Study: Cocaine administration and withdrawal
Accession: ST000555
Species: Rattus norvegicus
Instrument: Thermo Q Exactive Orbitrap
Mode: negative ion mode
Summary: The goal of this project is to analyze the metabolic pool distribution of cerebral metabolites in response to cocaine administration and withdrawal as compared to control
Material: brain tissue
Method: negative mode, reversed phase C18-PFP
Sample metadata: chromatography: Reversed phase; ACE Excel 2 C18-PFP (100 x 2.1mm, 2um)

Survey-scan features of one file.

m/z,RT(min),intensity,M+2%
812.4,2.38,6.5e3,-
796.2,2.38,6.2e3,-
248.0,2.38,1.8e4,-
326.1,2.38,1.4e4,-
394.1,2.38,6.3e3,-
308.1,2.38,5.9e3,-
389.1,2.39,2.8e4,12
330.2,2.39,1.0e4,-
492.2,2.39,9.5e3,-
272.1,2.39,8.5e3,-
310.2,2.39,7.4e3,-
776.4,2.39,6.3e3,-
765.6,2.40,3.4e4,-
801.6,2.40,2.0e4,-
466.2,2.40,1.7e4,-
383.2,2.40,9.8e3,-
221.7,2.40,7.9e3,-
325.1,2.40,7.8e3,-
919.9,2.40,6.0e3,-
413.2,2.40,5.8e3,-
947.2,2.40,5.5e3,-
178.1,2.41,6.9e3,-
328.3,2.41,5.2e3,-
458.2,2.42,8.6e3,-
729.0,2.42,7.5e3,-
354.1,2.42,6.9e3,-
572.1,2.42,1.3e4,-
463.2,2.42,1.0e4,-
397.3,2.42,5.9e3,-
370.2,2.43,8.7e3,-
861.9,2.43,5.8e3,-
260.1,2.44,2.6e4,-
580.2,2.45,1.2e4,-
314.2,2.45,7.1e3,-
207.0,2.45,6.9e3,-
373.1,2.45,5.8e3,-
192.1,2.46,3.6e4,-
879.7,2.46,2.6e4,-
288.2,2.46,1.3e4,-
702.9,2.46,9.4e3,-
253.1,2.46,8.2e3,-
485.1,2.46,7.4e3,-
456.2,2.46,6.9e3,-
891.1,2.46,5.5e3,-
165.0,2.46,1.1e4,-
493.1,2.46,9.2e3,-
523.1,2.46,7.4e3,-
869.0,2.46,6.7e3,-
915.0,2.46,6.2e3,-
840.7,2.46,5.4e3,-
275.2,2.47,2.4e4,-
468.1,2.47,7.0e3,-
515.1,2.47,6.1e3,-
884.6,2.47,5.3e3,-
446.1,2.48,1.5e4,-
457.1,2.48,6.4e3,-
222.1,2.49,1.3e4,-
417.3,2.49,9.2e3,-
227.1,2.49,8.6e3,-
297.1,2.49,6.1e3,-
284.2,2.49,5.7e3,-
658.1,2.49,7.9e3,-
351.2,2.49,6.6e3,-
206.1,2.49,6.6e3,-
657.1,2.49,5.4e3,-
279.1,2.50,5.4e3,-
885.1,2.51,1.9e4,21
884.3,2.51,1.5e4,-
912.2,2.51,1.3e4,-
923.7,2.51,6.8e3,-
380.1,2.52,9.1e3,-
926.6,2.52,5.4e3,-
245.1,2.53,1.7e4,-
833.3,2.53,1.4e4,-
954.3,2.53,1.2e4,-
912.6,2.53,8.8e3,-
450.3,2.53,7.3e3,-
845.3,2.53,6.1e3,-
882.9,2.53,5.7e3,-
405.1,2.53,8.6e3,-
844.5,2.53,6.7e3,-
126.1,2.55,1.5e4,-
549.2,2.55,6.0e3,-
915.4,2.56,1.8e4,-
221.1,2.56,9.1e3,-
578.2,2.56,7.8e3,-
914.8,2.57,1.2e4,-
214.1,2.57,8.4e3,-
989.4,2.57,6.9e3,-
389.2,2.58,1.1e4,-
427.3,2.58,6.3e3,-
538.0,2.58,5.7e3,-
629.2,2.58,5.6e3,-
576.2,2.58,1.8e4,-
729.1,2.58,7.6e3,-
259.1,2.59,6.3e3,-
801.0,2.59,5.6e3,-
215.1,2.60,1.4e4,-
115.0,2.60,1.2e4,-
302.1,2.60,1.0e4,-
